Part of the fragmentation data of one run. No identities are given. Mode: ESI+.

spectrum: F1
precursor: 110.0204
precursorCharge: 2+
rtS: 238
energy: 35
mz: [131.9743,128.0195,123.0138,118.0352,113.9640,105.0036,100.0248,98.5124,96.0098,87.0046,86.9932,86.0069,82.0143,81.0705,77.9993,68.9828,67.0549]
i: [10,4,4,8,21,26,14,6,22,100,13,5,3,11,7,6,24]

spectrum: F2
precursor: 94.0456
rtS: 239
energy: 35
mz: [80.0349,71.0297,62.0245]
i: [28,100,4]

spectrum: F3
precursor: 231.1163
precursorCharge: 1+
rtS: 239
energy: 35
mz: [221.1969,208.0214,176.1122,158.0270,148.0867,85.9157,84.9603]
i: [100,18,17,25,23,16,29]

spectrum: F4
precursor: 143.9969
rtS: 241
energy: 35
mz: [137.9983,120.9803,120.9651,120.0238,119.9879,102.9707,102.0135,101.9503,97.0652,97.0081,88.0763,84.9602]
i: [9,3,4,100,10,3,5,7,4,7,4,26]

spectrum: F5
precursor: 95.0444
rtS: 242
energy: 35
mz: [81.0339,80.0350,72.0285,71.0298,67.0549,62.0245,53.0394]
i: [4,26,13,100,4,4,3]

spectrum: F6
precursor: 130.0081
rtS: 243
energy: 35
mz: [130.0082,125.0027,120.0238,97.0081,88.9532,78.9977,55.9351]
i: [6,3,34,100,6,12,3]

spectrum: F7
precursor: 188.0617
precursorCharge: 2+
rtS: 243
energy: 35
mz: [273.0217,255.0111,250.0056,231.9950,219.8073,213.9842,181.9507,174.0510,165.0456,163.9402,146.9612,146.0197,137.0143,128.9509,123.9455,105.9352,57.0706,55.9351]
i: [16,29,100,93,21,11,26,21,18,36,13,14,14,17,14,19,72,18]

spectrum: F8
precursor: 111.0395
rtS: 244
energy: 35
mz: [106.0153,106.0042,105.0036,101.0255,100.0247,97.0100,96.0098,93.0704,88.0047,87.0046,86.9932,83.0498,82.0146,79.0185,77.9993,69.0706,68.9829,55.0550]
i: [3,3,26,2,15,26,19,2,30,100,14,2,2,3,4,2,6,3]

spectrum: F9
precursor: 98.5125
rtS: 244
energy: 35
mz: [96.0098,87.0046,56.9655]
i: [3,20,100]

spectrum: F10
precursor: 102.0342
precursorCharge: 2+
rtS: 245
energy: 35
mz: [120.0238,97.0289,97.0080,90.5264,88.0237,85.5210,85.0290,79.0185,78.9977,76.5157,74.0607,70.0133,67.5105,60.9872,60.9584,58.5053,56.9655,55.0550]
i: [6,5,36,5,69,3,3,100,11,17,4,10,28,5,12,8,95,4]

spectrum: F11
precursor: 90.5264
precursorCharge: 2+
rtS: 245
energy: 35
mz: [131.9743,113.9640,96.0098,88.0237,87.0046,79.0184,76.5158,70.0133,67.5105,58.5053,56.9655]
i: [5,11,2,19,14,28,18,4,31,8,100]

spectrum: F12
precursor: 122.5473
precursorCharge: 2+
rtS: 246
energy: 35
mz: [242.6899,219.2045,219.1916,136.6685,118.7056,118.0352,100.0248,97.2460,97.0081,95.0495,94.0658,82.0144,80.0500,79.0549,72.5995,72.0003,56.7005,55.9492]
i: [2,4,14,2,2,42,100,2,2,4,9,19,2,2,2,2,2,2]

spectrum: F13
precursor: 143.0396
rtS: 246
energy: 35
mz: [137.9982,131.9744,120.0238,119.9880,118.9675,113.9640,110.8807,102.0135,101.9503,97.9694,97.0651,97.0080,95.0496,90.9483,78.9977,74.9533,72.9378,56.9430]
i: [10,30,100,11,13,70,2,3,5,3,4,7,5,13,3,2,22,11]

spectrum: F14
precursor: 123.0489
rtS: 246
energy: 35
mz: [118.0352,100.0248,95.0497,94.0656,82.0143]
i: [42,100,2,2,16]

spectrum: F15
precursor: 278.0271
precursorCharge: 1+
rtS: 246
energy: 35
mz: [268.0155,255.0106,252.1418,250.0056,248.8914,247.1223,244.0054,235.1694,231.9950,230.8811,220.0999,220.0865,213.9848,212.8704,102.1221,71.9951]
i: [4,3,2,100,5,2,2,4,94,5,10,9,8,3,2,3]

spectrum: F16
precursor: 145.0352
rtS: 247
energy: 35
mz: [122.0194,121.9663,103.9560,62.9298]
i: [19,100,6,7]

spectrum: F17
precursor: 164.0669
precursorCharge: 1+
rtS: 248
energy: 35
mz: [164.0707,141.0510,139.9875,139.9815,123.0406,122.0196,118.0352,116.9665,105.0338,100.0248,82.0144]
i: [3,5,2,10,7,3,43,3,7,100,19]

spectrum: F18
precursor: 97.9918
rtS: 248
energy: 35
mz: [56.9655]
i: [100]

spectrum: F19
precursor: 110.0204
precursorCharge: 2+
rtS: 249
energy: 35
mz: [131.9744,128.0188,123.0139,118.0353,113.9640,105.0037,100.0248,98.5125,96.0098,95.0119,87.0046,86.5060,86.0069,81.0704,79.0547,77.9994,68.9827,67.0549]
i: [13,2,4,6,20,17,9,8,15,2,100,2,7,4,2,7,3,9]

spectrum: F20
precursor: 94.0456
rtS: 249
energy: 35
mz: [80.0350,71.0298,62.0245]
i: [26,100,5]

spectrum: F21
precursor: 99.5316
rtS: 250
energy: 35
mz: [97.0100,96.0098,90.9483,88.0047,87.0046,81.0706,77.9995,72.9379,71.0498,58.0659,57.0455,56.9656]
i: [7,20,4,10,100,5,5,5,5,4,8,20]

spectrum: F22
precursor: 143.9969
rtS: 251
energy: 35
mz: [137.9982,121.0273,120.9651,120.0238,119.9880,102.9708,102.0135,101.9503,97.0082,88.0763,84.9603]
i: [10,5,4,100,11,4,5,6,10,5,21]

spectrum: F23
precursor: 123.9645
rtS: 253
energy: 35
mz: [123.9645,119.0357,118.0352,101.0254,100.0248,83.0151,82.0144,81.0704]
i: [3,6,47,15,100,3,22,4]

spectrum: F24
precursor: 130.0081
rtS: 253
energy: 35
mz: [130.0083,120.0238,97.0081,88.9531,78.9976,55.9352]
i: [6,33,100,8,14,4]

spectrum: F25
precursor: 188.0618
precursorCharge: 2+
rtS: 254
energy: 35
mz: [273.0217,255.0109,250.0056,231.9951,219.7998,213.9849,181.9511,174.0508,165.0458,163.9402,146.9613,146.0199,137.0145,128.9510,123.9455,105.9352,57.0706,55.9352]
i: [19,28,90,100,13,8,14,16,13,24,7,16,14,14,12,16,69,10]

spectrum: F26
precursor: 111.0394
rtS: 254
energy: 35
mz: [106.0043,105.0036,100.0249,97.0100,96.0098,88.0047,87.0046,79.0185,77.9993,68.9829]
i: [2,15,11,28,12,29,100,5,6,4]

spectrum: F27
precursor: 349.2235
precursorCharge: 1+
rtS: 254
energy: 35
mz: [349.2232,339.1627,274.9062,220.9295,220.7438,207.0224,178.1339,154.0864,54.9059]
i: [100,1,1,1,6,1,11,1,1]

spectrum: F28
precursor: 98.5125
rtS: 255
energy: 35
mz: [96.0098,87.0046,56.9655]
i: [2,13,100]

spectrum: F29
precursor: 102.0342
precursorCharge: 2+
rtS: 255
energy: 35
mz: [120.0238,99.5315,97.0289,97.0080,90.5264,88.0237,79.0185,78.9976,76.5158,74.0607,70.0133,67.5106,60.9872,60.9584,59.0497,58.5054,56.9655,55.0550]
i: [6,3,5,27,4,69,97,10,18,2,20,31,4,10,3,8,100,5]

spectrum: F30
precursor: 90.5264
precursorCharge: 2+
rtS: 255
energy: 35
mz: [131.9744,113.9640,88.0237,87.0046,79.0185,76.5158,70.0132,67.5106,58.5053,56.9655]
i: [6,10,19,13,30,21,4,37,7,100]

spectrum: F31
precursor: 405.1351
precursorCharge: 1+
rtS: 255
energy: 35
mz: [405.1346,360.1277,285.0930,201.8847,158.9700,94.0357,84.9384,80.9485]
i: [100,13,25,4,5,4,5,5]

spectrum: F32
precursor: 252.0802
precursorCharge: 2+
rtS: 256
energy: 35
mz: [424.0712,291.1060,263.1110,249.0952,229.0640,228.9173,228.5624,222.6634,222.6531,222.6368,220.0588,211.0540,207.0512,198.0458,158.7549,146.9966,136.0619,128.9860]
i: [7,10,8,53,100,8,12,11,17,9,66,20,22,36,7,10,14,10]

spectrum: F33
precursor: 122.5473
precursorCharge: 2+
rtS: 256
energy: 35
mz: [228.3699,223.8849,219.5371,219.5238,193.7653,170.9582,119.3450,118.0351,108.0441,100.0248,97.0083,95.2709,94.0656,82.0143,80.0502,75.4654,73.6160,62.9298]
i: [2,2,6,12,2,2,2,43,2,100,2,2,10,17,4,2,2,4]

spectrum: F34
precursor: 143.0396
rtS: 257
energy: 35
mz: [137.9985,131.9743,120.0238,119.9880,118.9677,113.9639,102.0135,101.9504,97.9694,97.0081,96.0531,90.9482,72.9378,56.9429]
i: [9,26,100,8,10,67,5,3,3,7,3,10,17,9]

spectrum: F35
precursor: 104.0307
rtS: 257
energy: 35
mz: [97.0080,90.0202,81.0150,62.9298,60.9585,58.0659]
i: [8,2,3,100,2,12]

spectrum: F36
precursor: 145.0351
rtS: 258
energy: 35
mz: [122.0194,121.9664,103.9560,62.9298]
i: [3,100,9,8]

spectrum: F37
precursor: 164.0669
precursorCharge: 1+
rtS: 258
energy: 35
mz: [141.0508,139.9816,123.0405,122.0194,121.9572,118.0352,105.0338,100.0248,82.0143]
i: [2,9,6,3,2,40,8,100,19]

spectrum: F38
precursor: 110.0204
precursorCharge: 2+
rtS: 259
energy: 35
mz: [131.9743,123.0139,118.0351,113.9640,105.0037,100.0249,98.5126,96.0098,95.0120,87.0046,86.5062,86.0069,81.0704,77.9994,68.9829,67.0549]
i: [14,4,4,18,13,10,9,23,2,100,3,6,5,8,3,8]

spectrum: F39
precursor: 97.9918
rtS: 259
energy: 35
mz: [56.9656]
i: [100]

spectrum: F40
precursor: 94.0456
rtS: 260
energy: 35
mz: [80.0350,71.0298,62.0245]
i: [36,100,4]

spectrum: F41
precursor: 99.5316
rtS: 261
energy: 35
mz: [97.0101,96.0098,90.9483,88.0047,87.0046,81.0706,77.9993,72.9379,71.0499,58.0659,57.0455,56.9655]
i: [7,15,2,7,100,3,8,4,5,5,7,22]

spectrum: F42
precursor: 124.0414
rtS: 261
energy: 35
mz: [124.0395,119.0358,118.0352,101.0254,100.0248,95.0496,83.0151,82.0144,81.0704]
i: [19,7,47,17,100,3,2,19,3]

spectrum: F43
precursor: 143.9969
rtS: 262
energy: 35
mz: [125.0602,120.0238,84.9601,84.9572]
i: [9,100,13,9]

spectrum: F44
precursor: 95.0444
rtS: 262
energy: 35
mz: [81.0338,80.0350,72.0285,71.0298,67.0550,62.0245,53.0394]
i: [4,24,13,100,6,4,5]

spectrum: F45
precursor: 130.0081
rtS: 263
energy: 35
mz: [130.0083,125.0027,120.0238,102.0135,97.0081,88.9531,78.9976,55.9351]
i: [7,3,35,3,100,7,14,3]

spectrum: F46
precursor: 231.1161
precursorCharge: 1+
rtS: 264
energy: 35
mz: [227.8847,148.0868,142.9961,141.0004,128.0490,104.9593,103.0218,53.9533]
i: [52,100,74,82,47,53,55,55]

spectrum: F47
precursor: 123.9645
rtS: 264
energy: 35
mz: [119.0356,118.0352,101.0255,100.0248,95.0859,95.0498,83.0151,82.0144,81.0704]
i: [6,43,16,100,2,2,3,19,3]

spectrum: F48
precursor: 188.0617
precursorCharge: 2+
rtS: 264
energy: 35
mz: [273.0213,255.0111,250.0055,231.9950,218.9879,218.9743,213.9845,181.9508,174.0510,165.0457,163.9401,162.5430,146.0197,137.0144,128.9510,105.9352,57.0706,55.9352]
i: [19,29,100,95,13,12,9,26,15,18,24,11,18,15,16,14,71,15]

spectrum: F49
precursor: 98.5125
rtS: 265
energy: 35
mz: [96.0098,87.0046,56.9655]
i: [2,11,100]

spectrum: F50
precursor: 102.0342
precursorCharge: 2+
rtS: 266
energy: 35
mz: [120.0239,99.5316,97.0289,97.0081,90.5263,88.0237,79.0185,78.9976,76.5158,70.0132,67.5106,60.9873,60.9584,59.0611,58.5053,56.9655,55.0551]
i: [4,3,2,21,2,60,100,10,17,13,26,4,12,3,10,88,5]

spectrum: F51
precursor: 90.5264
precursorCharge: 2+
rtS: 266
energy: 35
mz: [131.9744,113.9640,97.0289,96.0098,88.0237,87.0046,85.5210,79.0185,76.5158,72.9378,70.0132,67.5106,58.5053,56.9655]
i: [7,11,2,3,17,16,3,31,19,3,5,34,7,100]

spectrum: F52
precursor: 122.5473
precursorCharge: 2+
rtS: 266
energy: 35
mz: [219.5387,219.5259,183.7154,181.5237,134.1707,118.0351,112.0305,109.3233,108.4910,100.0248,97.0081,94.0655,82.0144,73.0505,68.7948,62.9298,54.0277,53.9891]
i: [16,7,3,3,3,40,3,3,3,100,3,11,19,3,3,4,3,3]

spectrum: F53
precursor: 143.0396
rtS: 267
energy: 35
mz: [137.9983,132.9749,131.9743,120.0238,119.9878,118.9914,118.9676,114.9645,113.9640,102.0134,101.9503,97.0081,95.0495,90.9482,78.9978,72.9379,56.9430]
i: [9,2,24,100,6,3,12,3,59,5,3,7,3,10,3,17,9]

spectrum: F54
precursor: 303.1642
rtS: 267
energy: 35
mz: [292.9162,274.9062,256.8831,244.1326,241.1272,235.1273,232.1220,226.1219,220.0142,220.0015,217.1167,208.1119,202.1120,115.9264,97.0654,84.9603,83.0997,77.0631]
i: [8,20,10,100,15,76,16,96,49,16,96,32,7,7,14,16,7,8]

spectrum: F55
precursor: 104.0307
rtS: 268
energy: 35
mz: [97.0081,90.0201,84.9602,81.0149,62.9298,60.9584,58.9615,58.0659]
i: [12,6,3,5,100,5,3,20]

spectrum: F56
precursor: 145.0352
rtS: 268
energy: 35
mz: [122.0194,121.9663,103.9560,62.9298]
i: [9,100,7,7]

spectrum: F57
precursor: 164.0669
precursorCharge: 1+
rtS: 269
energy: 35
mz: [164.0707,141.0511,141.0254,139.9875,139.9815,123.0406,122.0195,121.1016,118.0352,116.9667,105.0340,100.0248,82.0144]
i: [2,4,2,3,9,5,3,3,47,3,6,100,15]

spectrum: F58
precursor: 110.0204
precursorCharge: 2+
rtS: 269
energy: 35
mz: [220.0333,220.0202,131.9743,118.0351,113.9640,105.0038,100.0249,98.5126,96.0098,87.0046,86.5060,86.0069,81.0703,77.9993,68.9828,67.0550]
i: [6,2,14,3,19,10,7,7,17,100,4,4,4,4,2,5]

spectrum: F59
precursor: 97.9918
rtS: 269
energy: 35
mz: [56.9655]
i: [100]

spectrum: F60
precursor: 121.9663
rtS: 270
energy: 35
mz: [121.9663,116.1323,105.0702,97.0082,94.0655,93.0704,79.0548,77.0502,75.1103,75.0534,62.9297]
i: [83,30,44,50,100,87,63,28,32,26,48]

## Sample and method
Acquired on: Thermo Q Exactive HF hybrid Orbitrap
This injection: run type: pooled QC; material: Phytoplankton
Title: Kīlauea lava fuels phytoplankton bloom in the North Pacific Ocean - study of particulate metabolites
